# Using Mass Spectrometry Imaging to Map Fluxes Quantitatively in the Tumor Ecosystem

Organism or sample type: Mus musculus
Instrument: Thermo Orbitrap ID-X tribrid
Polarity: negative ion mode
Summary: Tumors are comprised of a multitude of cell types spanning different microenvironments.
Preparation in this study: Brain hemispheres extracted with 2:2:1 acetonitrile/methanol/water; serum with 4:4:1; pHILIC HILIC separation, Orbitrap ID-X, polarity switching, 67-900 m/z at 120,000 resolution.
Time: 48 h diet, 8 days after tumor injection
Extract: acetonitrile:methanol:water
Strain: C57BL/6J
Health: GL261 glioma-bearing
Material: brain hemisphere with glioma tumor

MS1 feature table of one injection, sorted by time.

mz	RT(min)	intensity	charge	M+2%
77.970	11.05	2.0e3	-	-
548.867	11.08	2.3e4	-	-
166.054	11.08	8.4e3	-	-
100.986	11.08	6.9e3	-	-
105.936	11.08	6.7e3	-	-
158.950	11.08	5.7e3	-	-
200.953	11.08	3.0e3	-	-
162.982	11.08	2.6e3	-	-
124.040	11.08	2.5e3	-	-
114.020	11.08	1.4e3	-	-
87.009	11.11	5.3e3	-	-
98.025	11.11	4.3e3	-	-
135.045	11.11	2.3e3	-	-
192.023	11.11	1.8e3	-	-
96.985	11.11	1.5e3	-	-
94.990	11.14	7.9e3	-	-
96.977	11.14	6.4e3	-	-
174.963	11.14	5.0e3	-	-
96.960	11.14	3.2e3	-	-
160.949	11.14	1.7e3	-	-
130.051	11.14	1.7e3	-	-
87.045	11.14	1.6e3	-	-
87.003	11.18	3.0e3	-	-
74.025	11.18	2.9e3	-	-
89.024	11.21	1.2e4	-	-
148.040	11.21	3.6e3	-	-
103.039	11.24	2.9e4	-	-
133.014	11.24	7.5e3	-	-
87.009	11.24	6.2e3	-	-
236.920	11.24	2.8e3	-	-
592.830	11.24	2.3e3	-	-
117.019	11.24	2.0e3	-	-
94.001	11.24	1.8e3	-	-
252.934	11.27	2.0e4	-	-
93.019	11.27	5.3e3	-	-
90.971	11.27	5.0e3	-	-
85.030	11.27	4.7e3	-	-
632.778	11.27	2.4e3	-	-
124.040	11.27	2.3e3	-	-
105.044	11.27	1.8e3	-	-
